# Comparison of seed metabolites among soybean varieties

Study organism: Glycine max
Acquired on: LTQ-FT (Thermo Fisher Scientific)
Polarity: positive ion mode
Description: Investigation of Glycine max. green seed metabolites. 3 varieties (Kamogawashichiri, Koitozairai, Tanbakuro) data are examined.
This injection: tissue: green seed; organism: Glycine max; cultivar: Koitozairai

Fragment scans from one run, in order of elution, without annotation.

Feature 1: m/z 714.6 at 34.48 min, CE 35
696.4=1.00, 534.4=0.15
573.5=0.10, 574.6=0.03
516.6=0.03, 552.3=0.03
697.3=0.02

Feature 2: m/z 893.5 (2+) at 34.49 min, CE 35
725.2=1.00, 742.9=0.96
423.5=0.89, 581.5=0.62
761.2=0.58, 567.2=0.46
585.1=0.46, 760.5=0.38
752.2=0.37, 743.9=0.30
827.7=0.29, 599.1=0.25
827.0=0.25, 818.0=0.23

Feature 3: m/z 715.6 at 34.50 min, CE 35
696.4=1.00, 697.4=0.33
534.4=0.15, 573.5=0.11
552.1=0.05, 535.5=0.04
574.5=0.04, 575.5=0.04
516.5=0.02

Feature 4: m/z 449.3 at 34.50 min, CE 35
337.3=1.00, 431.1=0.31
169.1=0.07, 245.3=0.05
263.4=0.04, 187.1=0.03
338.2=0.02

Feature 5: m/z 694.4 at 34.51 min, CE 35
353.2=1.00, 514.9=0.32
497.3=0.18, 335.4=0.17
261.3=0.17, 243.4=0.13
659.3=0.12, 514.3=0.04
595.4=0.03, 443.5=0.03
513.7=0.03, 597.6=0.02
354.3=0.02, 279.3=0.02

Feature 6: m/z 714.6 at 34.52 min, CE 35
696.4=1.00, 534.4=0.18
573.5=0.10, 574.5=0.04
516.5=0.03, 697.3=0.02
551.9=0.02

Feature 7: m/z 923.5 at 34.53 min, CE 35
423.3=1.00, 581.3=0.86
725.2=0.73, 567.0=0.53
405.4=0.26, 599.3=0.21
743.2=0.12, 441.2=0.08
549.1=0.08, 365.4=0.07
424.4=0.04, 584.9=0.03
582.3=0.03, 406.6=0.02

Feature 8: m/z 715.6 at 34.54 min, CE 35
696.4=1.00, 697.4=0.30
534.4=0.17, 573.5=0.10
535.5=0.05, 552.1=0.04
575.6=0.04, 574.5=0.04
516.6=0.01

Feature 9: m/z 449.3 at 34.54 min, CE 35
337.3=1.00, 431.1=0.31
169.1=0.08, 245.3=0.05
263.4=0.04, 338.5=0.02
187.1=0.02

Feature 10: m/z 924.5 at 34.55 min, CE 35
423.3=1.00, 581.4=0.77
725.2=0.59, 567.0=0.41
424.5=0.28, 726.3=0.25
582.4=0.24, 405.4=0.23
743.0=0.20, 599.4=0.17
568.1=0.11, 441.2=0.09
549.3=0.08, 365.5=0.08

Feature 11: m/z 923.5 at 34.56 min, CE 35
423.3=1.00, 581.4=0.83
725.1=0.67, 567.0=0.39
405.4=0.26, 599.3=0.19
742.7=0.09, 743.3=0.08
441.2=0.07, 365.4=0.06
585.2=0.06, 549.4=0.05
566.4=0.05, 584.6=0.02

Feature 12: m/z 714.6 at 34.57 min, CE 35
696.4=1.00, 534.4=0.16
573.4=0.12, 574.6=0.05
516.5=0.03, 697.4=0.02
552.1=0.02

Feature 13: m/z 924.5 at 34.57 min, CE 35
423.4=1.00, 581.3=0.72
725.1=0.69, 567.0=0.50
582.3=0.26, 405.4=0.23
424.4=0.21, 726.1=0.20
599.3=0.19, 743.2=0.15
568.1=0.10, 365.4=0.08
441.3=0.08, 585.0=0.08

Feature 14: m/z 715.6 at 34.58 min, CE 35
696.4=1.00, 697.4=0.33
534.4=0.17, 573.5=0.11
535.5=0.05, 552.2=0.05
574.6=0.04, 575.5=0.03
516.5=0.02

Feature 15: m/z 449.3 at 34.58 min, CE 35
337.4=1.00, 431.1=0.34
169.1=0.08, 245.4=0.06
263.3=0.05, 187.1=0.02
338.3=0.02

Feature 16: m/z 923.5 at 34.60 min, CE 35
423.3=1.00, 581.4=0.79
725.0=0.73, 567.0=0.47
405.4=0.23, 599.3=0.18
743.2=0.10, 549.1=0.08
365.3=0.08, 584.9=0.05
441.3=0.05, 742.6=0.03
424.4=0.02, 407.5=0.02

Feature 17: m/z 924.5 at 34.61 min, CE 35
423.4=1.00, 581.4=0.75
725.1=0.71, 567.0=0.52
424.4=0.27, 405.4=0.24
726.3=0.23, 599.3=0.22
582.3=0.22, 743.1=0.21
568.2=0.10, 441.3=0.09
406.4=0.07, 744.0=0.07

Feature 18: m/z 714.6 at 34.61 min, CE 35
696.4=1.00, 534.4=0.16
573.5=0.12, 574.5=0.04
516.6=0.03, 552.1=0.02

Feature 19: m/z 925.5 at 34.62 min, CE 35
423.4=1.00, 581.4=0.77
725.2=0.75, 567.0=0.45
424.4=0.35, 726.2=0.31
582.4=0.28, 568.0=0.25
405.4=0.24, 743.0=0.23
599.3=0.22, 406.5=0.09
585.0=0.09, 600.3=0.09

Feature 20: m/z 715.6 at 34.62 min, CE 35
696.4=1.00, 697.4=0.35
534.4=0.15, 573.5=0.12
552.2=0.05, 535.4=0.05
575.5=0.04, 574.5=0.04
516.6=0.02

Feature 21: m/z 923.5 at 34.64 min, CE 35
423.3=1.00, 581.3=0.73
725.2=0.53, 567.0=0.38
405.4=0.21, 599.4=0.15
743.1=0.13, 548.9=0.07
585.0=0.07, 441.4=0.06
365.5=0.05, 424.4=0.03
582.1=0.03, 393.3=0.02

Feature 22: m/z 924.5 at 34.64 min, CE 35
423.4=1.00, 581.3=0.82
725.1=0.68, 567.1=0.42
726.2=0.25, 582.4=0.24
405.3=0.23, 424.4=0.23
599.3=0.22, 568.2=0.16
743.1=0.14, 365.4=0.07
406.5=0.07, 585.0=0.07

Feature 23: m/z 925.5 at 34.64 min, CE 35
423.3=1.00, 581.3=0.75
725.2=0.69, 567.0=0.51
424.4=0.39, 582.4=0.32
726.2=0.30, 405.4=0.25
599.3=0.21, 743.1=0.20
568.0=0.15, 600.3=0.09
584.9=0.09, 441.3=0.08

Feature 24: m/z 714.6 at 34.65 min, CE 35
696.4=1.00, 534.4=0.16
573.4=0.12, 574.6=0.04
516.4=0.03, 552.2=0.02

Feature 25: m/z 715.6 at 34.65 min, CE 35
696.4=1.00, 697.4=0.38
534.4=0.17, 573.5=0.10
535.4=0.05, 552.1=0.05
574.6=0.03, 575.5=0.03

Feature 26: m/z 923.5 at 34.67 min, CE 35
423.4=1.00, 581.3=0.78
725.1=0.60, 567.0=0.45
405.5=0.22, 599.3=0.18
743.1=0.11, 549.1=0.09
365.3=0.08, 441.4=0.06
584.9=0.06, 269.3=0.02
424.4=0.02, 567.7=0.02

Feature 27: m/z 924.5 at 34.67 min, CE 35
423.4=1.00, 581.3=0.74
725.2=0.65, 567.1=0.48
405.4=0.28, 424.4=0.25
726.2=0.24, 582.3=0.24
743.1=0.18, 599.4=0.17
568.0=0.14, 549.1=0.10
365.3=0.06, 600.3=0.06

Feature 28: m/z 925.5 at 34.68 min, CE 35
423.4=1.00, 581.4=0.63
725.2=0.62, 567.0=0.42
405.4=0.33, 424.4=0.29
743.0=0.26, 582.4=0.26
726.2=0.22, 568.1=0.14
599.3=0.13, 744.1=0.10
584.9=0.08, 600.3=0.08

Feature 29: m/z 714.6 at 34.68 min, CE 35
696.4=1.00, 534.4=0.17
573.5=0.10, 574.5=0.04
552.2=0.03, 516.5=0.02

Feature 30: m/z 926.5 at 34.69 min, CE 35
424.4=1.00, 582.4=0.93
726.2=0.91, 423.4=0.78
568.1=0.60, 581.4=0.36
406.5=0.34, 727.2=0.29
567.1=0.28, 583.4=0.25
600.4=0.24, 425.5=0.20
405.4=0.19, 743.7=0.19

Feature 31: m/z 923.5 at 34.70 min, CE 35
423.4=1.00, 581.4=0.71
725.2=0.70, 567.0=0.42
405.3=0.25, 743.1=0.16
599.4=0.15, 549.2=0.07
441.3=0.07, 365.4=0.06
424.5=0.04, 585.0=0.04
281.4=0.02, 598.8=0.02

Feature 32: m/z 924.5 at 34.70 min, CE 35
423.3=1.00, 581.4=0.71
725.2=0.68, 567.0=0.47
424.5=0.29, 582.4=0.21
405.5=0.21, 726.3=0.19
599.3=0.18, 743.0=0.18
568.1=0.10, 600.4=0.08
441.3=0.08, 549.1=0.07

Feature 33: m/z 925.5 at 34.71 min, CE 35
423.3=1.00, 581.3=0.65
725.2=0.64, 567.0=0.49
424.4=0.35, 726.2=0.30
582.4=0.27, 405.4=0.20
599.3=0.19, 743.0=0.18
568.1=0.14, 441.3=0.08
549.0=0.08, 406.4=0.08

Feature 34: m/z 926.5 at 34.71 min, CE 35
424.4=1.00, 726.2=0.95
582.4=0.92, 423.4=0.55
568.1=0.53, 581.4=0.38
727.3=0.29, 725.2=0.29
583.4=0.27, 567.1=0.25
406.4=0.25, 425.4=0.24
744.1=0.24, 600.3=0.23

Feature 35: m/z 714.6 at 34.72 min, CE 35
696.4=1.00, 534.4=0.16
573.5=0.10, 574.6=0.04
516.5=0.03, 552.2=0.01
262.3=0.01

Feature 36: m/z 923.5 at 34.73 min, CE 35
423.3=1.00, 581.3=0.76
725.1=0.69, 567.0=0.34
405.5=0.24, 599.4=0.24
743.3=0.09, 549.3=0.07
742.6=0.07, 441.3=0.05
424.4=0.04, 365.2=0.04
584.9=0.04, 582.3=0.03

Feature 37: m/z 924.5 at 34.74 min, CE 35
423.4=1.00, 725.2=0.80
581.4=0.70, 567.1=0.40
424.4=0.27, 405.4=0.27
599.4=0.26, 726.2=0.22
582.5=0.21, 568.1=0.14
743.2=0.11, 406.4=0.10
549.2=0.09, 566.5=0.07

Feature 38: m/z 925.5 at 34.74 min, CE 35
423.3=1.00, 725.2=0.66
581.4=0.61, 567.1=0.40
424.4=0.36, 726.2=0.29
582.4=0.27, 405.4=0.21
743.1=0.17, 599.4=0.16
568.0=0.14, 549.3=0.09
600.4=0.09, 566.4=0.07

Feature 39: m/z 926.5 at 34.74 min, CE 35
726.2=1.00, 424.4=0.97
582.3=0.87, 423.4=0.74
568.0=0.48, 581.3=0.34
725.3=0.27, 406.4=0.25
727.1=0.25, 425.4=0.24
600.3=0.22, 744.1=0.21
567.1=0.21, 583.4=0.20

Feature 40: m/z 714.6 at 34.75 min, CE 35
696.4=1.00, 534.4=0.18
573.5=0.10, 574.6=0.04
552.2=0.03, 516.5=0.03
697.4=0.02

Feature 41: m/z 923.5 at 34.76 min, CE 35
423.3=1.00, 581.4=0.83
725.2=0.65, 567.1=0.38
405.5=0.25, 599.4=0.21
743.1=0.14, 566.5=0.07
365.4=0.07, 585.0=0.05
549.0=0.05, 441.3=0.05
424.5=0.03, 295.3=0.03

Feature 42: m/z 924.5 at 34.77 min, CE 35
423.3=1.00, 581.3=0.79
725.1=0.62, 567.0=0.56
424.4=0.28, 726.2=0.25
405.3=0.22, 582.3=0.21
599.3=0.17, 743.0=0.16
568.2=0.11, 441.2=0.07
549.1=0.06, 585.0=0.06

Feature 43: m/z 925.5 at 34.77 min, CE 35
423.4=1.00, 581.3=0.80
725.1=0.64, 567.0=0.45
582.4=0.34, 424.4=0.31
726.2=0.28, 405.4=0.25
568.1=0.21, 743.0=0.20
599.2=0.19, 744.2=0.12
727.1=0.08, 406.4=0.07

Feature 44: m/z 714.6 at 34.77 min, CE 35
696.4=1.00, 534.4=0.15
573.5=0.10, 574.6=0.03
552.1=0.03, 516.5=0.02
697.4=0.02

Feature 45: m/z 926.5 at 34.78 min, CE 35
424.3=1.00, 726.2=0.83
582.4=0.78, 423.4=0.70
568.1=0.53, 581.4=0.38
725.4=0.27, 583.3=0.25
727.2=0.25, 567.0=0.25
600.3=0.24, 744.1=0.24
405.4=0.16, 425.4=0.15

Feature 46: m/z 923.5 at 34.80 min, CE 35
423.4=1.00, 581.4=0.74
725.1=0.63, 567.0=0.50
405.4=0.25, 599.4=0.21
743.0=0.16, 365.4=0.11
585.0=0.08, 549.4=0.05
548.8=0.04, 441.3=0.04
424.5=0.03, 582.5=0.02

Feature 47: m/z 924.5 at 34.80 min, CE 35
423.4=1.00, 581.4=0.75
725.2=0.59, 567.0=0.54
424.5=0.27, 405.4=0.26
582.4=0.24, 599.3=0.24
726.1=0.20, 743.1=0.16
568.1=0.11, 584.9=0.09
744.2=0.08, 549.2=0.07

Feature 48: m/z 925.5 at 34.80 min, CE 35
423.4=1.00, 581.4=0.69
725.1=0.68, 567.0=0.50
424.4=0.35, 726.1=0.30
582.4=0.25, 405.4=0.23
599.4=0.22, 743.1=0.20
568.1=0.17, 549.2=0.11
406.4=0.09, 744.1=0.09

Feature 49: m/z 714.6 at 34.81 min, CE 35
696.4=1.00, 534.4=0.18
573.5=0.10, 574.5=0.05
516.5=0.03, 552.2=0.02
601.5=0.01

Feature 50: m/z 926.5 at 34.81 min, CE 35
582.4=1.00, 424.4=0.96
726.2=0.96, 423.3=0.70
568.0=0.50, 581.4=0.35
725.3=0.28, 727.2=0.26
744.1=0.24, 583.4=0.23
567.0=0.23, 406.5=0.22
600.4=0.20, 405.4=0.19

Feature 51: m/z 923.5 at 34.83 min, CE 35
423.4=1.00, 581.4=0.79
725.2=0.61, 567.1=0.38
405.4=0.26, 599.4=0.17
743.1=0.17, 549.2=0.11
365.4=0.07, 585.1=0.07
441.3=0.06, 566.5=0.05
424.4=0.04, 582.6=0.03

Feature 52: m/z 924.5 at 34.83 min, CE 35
423.3=1.00, 581.3=0.76
725.1=0.62, 567.0=0.54
424.3=0.30, 405.3=0.25
582.5=0.24, 726.3=0.24
743.2=0.19, 599.4=0.18
568.1=0.14, 549.1=0.10
441.2=0.08, 600.4=0.05

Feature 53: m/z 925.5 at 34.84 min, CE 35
423.3=1.00, 581.3=0.78
725.1=0.69, 567.1=0.45
424.4=0.33, 582.4=0.29
726.2=0.29, 405.4=0.22
568.0=0.19, 599.2=0.17
743.2=0.15, 585.0=0.10
441.2=0.09, 600.3=0.08

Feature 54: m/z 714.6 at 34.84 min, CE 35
696.4=1.00, 534.5=0.16
573.5=0.10, 574.5=0.04
516.6=0.03, 697.5=0.02
552.2=0.01

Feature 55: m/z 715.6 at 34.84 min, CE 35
696.4=1.00, 697.4=0.36
534.4=0.15, 573.5=0.11
535.5=0.05, 575.6=0.04
574.6=0.04, 552.1=0.04
516.6=0.01

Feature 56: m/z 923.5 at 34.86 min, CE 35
423.4=1.00, 581.3=0.78
725.1=0.70, 567.0=0.42
405.5=0.26, 599.3=0.22
743.1=0.12, 549.2=0.08
585.0=0.07, 441.4=0.06
365.3=0.06, 582.5=0.04
563.5=0.03, 726.2=0.02

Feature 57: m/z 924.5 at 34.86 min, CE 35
423.4=1.00, 725.1=0.73
581.3=0.64, 567.0=0.46
424.4=0.28, 405.3=0.23
726.3=0.21, 599.3=0.21
582.4=0.21, 743.0=0.16
567.9=0.14, 743.8=0.09
406.4=0.08, 549.2=0.07

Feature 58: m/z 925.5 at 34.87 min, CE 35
423.4=1.00, 581.4=0.85
725.2=0.83, 566.9=0.58
424.4=0.41, 582.4=0.39
405.4=0.32, 726.2=0.31
599.3=0.22, 743.0=0.20
568.0=0.16, 744.0=0.15
406.4=0.10, 583.5=0.09

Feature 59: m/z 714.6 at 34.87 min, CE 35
696.4=1.00, 534.4=0.16
573.5=0.11, 516.6=0.03
574.6=0.03, 552.1=0.03

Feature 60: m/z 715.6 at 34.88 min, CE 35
696.4=1.00, 697.4=0.30
534.4=0.15, 573.5=0.10
535.5=0.05, 574.6=0.04
575.6=0.04, 552.2=0.04
516.4=0.01

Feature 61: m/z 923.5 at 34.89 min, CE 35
423.4=1.00, 581.3=0.83
725.2=0.68, 567.0=0.45
405.5=0.23, 599.4=0.18
743.2=0.17, 365.4=0.08
549.2=0.08, 585.0=0.05
441.2=0.05, 424.4=0.02
295.4=0.02, 407.6=0.01

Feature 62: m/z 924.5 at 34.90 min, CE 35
423.4=1.00, 725.2=0.61
581.4=0.53, 567.1=0.40
424.5=0.23, 582.4=0.21
405.4=0.19, 599.4=0.17
726.3=0.15, 743.1=0.15
568.2=0.09, 549.3=0.08
600.5=0.07, 585.0=0.07

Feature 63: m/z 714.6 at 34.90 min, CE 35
696.4=1.00, 534.5=0.18
573.5=0.11, 574.6=0.04
552.2=0.03, 516.6=0.02
262.4=0.01

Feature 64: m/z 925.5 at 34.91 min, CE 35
423.4=1.00, 581.4=0.78
725.2=0.76, 567.1=0.51
424.4=0.36, 582.4=0.31
405.4=0.27, 726.2=0.27
599.4=0.20, 743.2=0.18
568.1=0.16, 549.1=0.09
406.4=0.09, 365.3=0.09

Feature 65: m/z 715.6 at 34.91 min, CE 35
696.4=1.00, 697.4=0.37
534.4=0.17, 573.5=0.11
535.5=0.05, 574.5=0.05
575.6=0.04, 552.2=0.03
551.6=0.01, 516.5=0.01
553.3=0.01

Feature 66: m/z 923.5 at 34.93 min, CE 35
423.3=1.00, 581.3=0.75
725.2=0.56, 567.1=0.33
405.4=0.26, 599.5=0.20
743.1=0.13, 585.1=0.08
566.5=0.08, 549.2=0.06
365.4=0.05, 724.6=0.05
441.2=0.05, 582.2=0.02

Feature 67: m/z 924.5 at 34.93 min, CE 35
423.3=1.00, 581.3=0.70
725.1=0.63, 567.1=0.45
424.4=0.23, 405.3=0.23
599.3=0.22, 582.4=0.22
726.2=0.19, 743.2=0.12
568.1=0.09, 406.5=0.07
365.4=0.06, 600.4=0.06

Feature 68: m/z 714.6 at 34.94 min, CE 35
696.4=1.00, 534.5=0.16
573.5=0.13, 574.6=0.04
552.2=0.03, 516.6=0.02

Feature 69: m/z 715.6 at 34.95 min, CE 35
696.4=1.00, 697.4=0.34
534.4=0.16, 573.4=0.11
574.5=0.05, 535.4=0.04
575.6=0.04, 552.2=0.03
516.5=0.02

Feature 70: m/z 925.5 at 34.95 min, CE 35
423.4=1.00, 581.4=0.68
725.2=0.63, 567.0=0.53
424.3=0.36, 726.1=0.30
582.4=0.28, 599.3=0.21
405.4=0.18, 743.0=0.16
568.0=0.14, 743.9=0.10
549.1=0.08, 406.4=0.07

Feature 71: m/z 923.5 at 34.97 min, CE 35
423.3=1.00, 581.3=0.72
725.2=0.61, 567.0=0.40
405.3=0.21, 599.3=0.19
743.2=0.13, 549.2=0.07
365.4=0.07, 441.4=0.06
584.7=0.03, 742.6=0.03
424.4=0.02, 582.4=0.02

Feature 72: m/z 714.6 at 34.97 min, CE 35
696.4=1.00, 534.4=0.16
573.5=0.12, 574.6=0.03
516.6=0.03, 552.3=0.02

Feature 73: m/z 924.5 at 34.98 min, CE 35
423.3=1.00, 581.3=0.76
725.1=0.59, 567.0=0.44
582.3=0.28, 726.2=0.27
424.4=0.24, 405.4=0.22
743.1=0.20, 549.0=0.13
599.3=0.13, 568.1=0.12
585.1=0.07, 365.2=0.06

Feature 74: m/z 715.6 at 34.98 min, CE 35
696.4=1.00, 697.5=0.30
534.4=0.16, 573.5=0.11
535.5=0.05, 575.6=0.05
574.6=0.04, 552.1=0.04
516.5=0.02, 517.5=0.01

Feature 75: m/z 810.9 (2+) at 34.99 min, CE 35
736.6=1.00, 680.6=0.30
679.8=0.26, 666.2=0.18
737.5=0.16, 1164.5=0.14
722.6=0.13, 788.1=0.13
1165.7=0.10, 1065.6=0.08
1221.7=0.07, 793.7=0.06
994.5=0.06, 1222.8=0.05

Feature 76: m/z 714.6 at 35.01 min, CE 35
696.4=1.00, 534.4=0.17
573.4=0.14, 574.6=0.05
552.1=0.02, 516.5=0.02
697.3=0.01

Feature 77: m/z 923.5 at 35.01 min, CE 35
423.4=1.00, 581.3=0.69
725.1=0.61, 567.0=0.39
405.4=0.22, 599.3=0.20
743.2=0.14, 549.2=0.10
441.3=0.08, 742.4=0.06
585.0=0.06, 582.4=0.05
365.4=0.05, 424.3=0.04

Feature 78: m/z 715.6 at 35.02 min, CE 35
696.4=1.00, 697.4=0.34
534.4=0.17, 573.5=0.12
574.5=0.05, 535.5=0.05
575.5=0.04, 552.2=0.04
516.5=0.01

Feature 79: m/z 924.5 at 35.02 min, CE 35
423.3=1.00, 581.3=0.65
567.0=0.50, 725.1=0.46
582.4=0.30, 424.4=0.23
726.2=0.21, 405.4=0.21
599.4=0.16, 743.1=0.15
568.1=0.12, 406.5=0.07
441.4=0.06, 744.1=0.06

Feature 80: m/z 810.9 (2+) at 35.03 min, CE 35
736.6=1.00, 680.6=0.32
679.8=0.31, 1164.6=0.16
737.7=0.13, 666.1=0.13
1165.6=0.11, 1221.6=0.08
723.1=0.07, 788.6=0.07
722.4=0.07, 1065.5=0.07
787.9=0.07, 1066.6=0.06

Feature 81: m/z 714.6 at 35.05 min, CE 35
696.4=1.00, 534.4=0.16
573.5=0.13, 574.6=0.05
516.5=0.03, 552.1=0.02
697.2=0.01, 601.6=0.01

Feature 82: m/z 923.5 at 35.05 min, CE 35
423.5=1.00, 581.4=0.63
725.1=0.50, 566.9=0.42
405.4=0.20, 599.3=0.18
365.4=0.09, 424.4=0.07
743.3=0.06, 742.6=0.06
549.2=0.05, 441.5=0.05
585.0=0.04, 582.4=0.04

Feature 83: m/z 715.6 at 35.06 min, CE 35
696.4=1.00, 697.4=0.34
534.4=0.14, 573.4=0.12
535.4=0.06, 574.5=0.05
552.1=0.05, 575.5=0.04
516.5=0.02

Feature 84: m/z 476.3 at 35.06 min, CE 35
335.3=1.00, 336.4=0.17
458.2=0.03

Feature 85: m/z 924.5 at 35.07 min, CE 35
423.4=1.00, 581.4=0.67
725.2=0.55, 567.0=0.46
424.5=0.29, 726.3=0.23
582.4=0.22, 405.4=0.18
743.1=0.17, 599.3=0.16
568.1=0.10, 549.3=0.08
365.3=0.07, 406.7=0.07

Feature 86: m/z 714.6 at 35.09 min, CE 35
696.4=1.00, 534.5=0.17
573.5=0.14, 574.6=0.05
516.6=0.02, 552.4=0.01
697.4=0.01

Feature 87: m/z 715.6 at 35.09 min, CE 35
696.4=1.00, 697.4=0.36
534.4=0.16, 573.5=0.13
574.5=0.05, 535.4=0.05
552.1=0.05, 575.6=0.04
516.4=0.01

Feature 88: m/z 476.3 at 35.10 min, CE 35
335.3=1.00, 336.4=0.13
458.2=0.04

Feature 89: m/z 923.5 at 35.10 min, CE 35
423.3=1.00, 581.3=0.75
725.2=0.48, 567.0=0.38
599.4=0.24, 405.4=0.24
743.1=0.11, 549.4=0.09
424.4=0.08, 441.4=0.06
568.1=0.06, 365.3=0.05
582.2=0.04, 585.0=0.03

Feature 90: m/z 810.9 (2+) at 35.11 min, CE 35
680.1=1.00, 736.4=0.97
737.1=0.95, 1164.7=0.32
788.2=0.22, 722.6=0.21
681.1=0.21, 1165.7=0.18
666.7=0.18, 665.8=0.16
793.1=0.15, 1065.5=0.13
1221.7=0.12, 727.7=0.11

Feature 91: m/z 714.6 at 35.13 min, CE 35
696.4=1.00, 534.6=0.17
573.5=0.14, 574.5=0.04
516.5=0.02, 552.2=0.02
